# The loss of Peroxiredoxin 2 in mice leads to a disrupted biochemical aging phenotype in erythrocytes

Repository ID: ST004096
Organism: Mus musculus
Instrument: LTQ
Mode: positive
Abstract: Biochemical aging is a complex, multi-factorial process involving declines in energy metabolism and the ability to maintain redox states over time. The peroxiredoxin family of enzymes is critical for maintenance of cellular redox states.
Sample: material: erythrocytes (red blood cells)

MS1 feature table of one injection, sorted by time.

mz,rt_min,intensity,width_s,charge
521.1,6.20,2.4e4,2,-
793.4,6.20,2.3e4,4,-
538.3,6.20,2.2e4,3,-
742.3,6.20,2.1e4,7,-
363.2,6.20,2.1e4,2,-
241.1,6.20,2.0e4,19,-
571.0,6.20,2.0e4,3,-
932.2,6.20,1.9e4,4,-
381.3,6.20,1.9e4,3,-
317.3,6.20,1.8e4,3,-
238.2,6.20,1.6e4,2,-
145.2,6.20,1.3e4,3,-
838.9,6.21,6.9e4,5,-
304.7,6.21,6.8e4,3,-
397.9,6.21,6.1e4,4,-
505.4,6.21,5.8e4,2,-
679.9,6.21,4.4e4,2,-
387.1,6.21,4.4e4,5,-
382.2,6.21,3.9e4,13,-
323.6,6.21,3.7e4,12,-
844.6,6.21,3.7e4,4,-
448.3,6.21,3.4e4,6,-
319.5,6.21,3.3e4,10,-
259.1,6.21,3.3e4,6,-
269.3,6.21,3.1e4,7,-
721.5,6.21,3.1e4,2,-
389.3,6.21,3.1e4,8,-
191.1,6.21,2.9e4,17,-
414.5,6.21,2.9e4,4,-
271.1,6.21,2.9e4,3,-
886.0,6.21,2.9e4,2,-
257.1,6.21,2.7e4,6,-
818.6,6.21,2.4e4,2,-
282.2,6.21,2.4e4,11,-
746.4,6.21,2.4e4,4,-
345.1,6.21,2.3e4,5,-
568.3,6.21,2.2e4,11,-
226.1,6.21,2.2e4,4,-
403.4,6.21,2.0e4,2,-
736.4,6.21,1.9e4,5,-
772.6,6.21,1.9e4,5,-
897.4,6.21,1.8e4,5,-
948.8,6.21,1.7e4,3,-
776.3,6.21,1.6e4,3,-
580.8,6.21,1.5e4,4,-
666.2,6.21,6.5e4,3,1
864.4,6.21,5.7e4,4,1
509.3,6.21,4.8e4,12,-
665.6,6.21,4.7e4,5,-
415.7,6.21,3.9e4,2,-
375.3,6.21,3.5e4,6,-
550.9,6.21,3.3e4,4,-
273.2,6.21,3.2e4,15,-
294.1,6.21,3.2e4,13,-
303.4,6.21,3.1e4,7,-
469.0,6.21,2.7e4,5,-
265.1,6.21,2.5e4,9,-
672.8,6.21,2.5e4,3,-
213.1,6.21,2.3e4,2,-
841.3,6.21,2.3e4,6,-
326.2,6.21,2.2e4,5,-
846.3,6.21,2.2e4,4,-
486.1,6.21,2.1e4,5,-
511.3,6.21,1.8e4,11,-
870.5,6.21,1.7e4,5,-
274.3,6.21,1.4e4,3,-
212.1,6.22,4.0e4,26,-
502.4,6.22,3.7e4,4,-
890.4,6.22,3.6e4,4,-
308.2,6.22,3.3e4,15,-
481.3,6.22,3.1e4,9,-
544.3,6.22,2.6e4,7,-
260.0,6.22,2.2e4,3,-
499.0,6.22,2.1e4,3,-
769.8,6.22,2.1e4,3,-
247.1,6.22,2.0e4,6,-
249.1,6.22,1.8e4,3,-
500.2,6.22,1.7e4,4,-
143.1,6.22,9.9e3,2,-
861.6,6.23,5.8e4,4,-
792.4,6.23,3.5e4,5,-
821.9,6.23,3.4e4,3,-
470.2,6.23,3.1e4,7,-
887.3,6.23,2.7e4,5,-
889.3,6.23,2.7e4,4,-
905.6,6.23,2.0e4,2,1
896.6,6.23,2.0e4,4,-
473.4,6.23,1.8e4,6,-
482.0,6.23,4.5e4,4,-
717.7,6.23,3.8e4,3,-
874.8,6.23,3.6e4,4,-
283.6,6.23,3.0e4,4,-
553.9,6.23,2.6e4,4,-
729.5,6.23,2.3e4,4,-
892.3,6.23,2.2e4,4,-
607.3,6.23,2.1e4,5,-
578.7,6.23,2.0e4,6,-
636.2,6.24,5.7e4,5,-
320.3,6.24,4.3e4,4,-
498.0,6.24,4.0e4,6,-
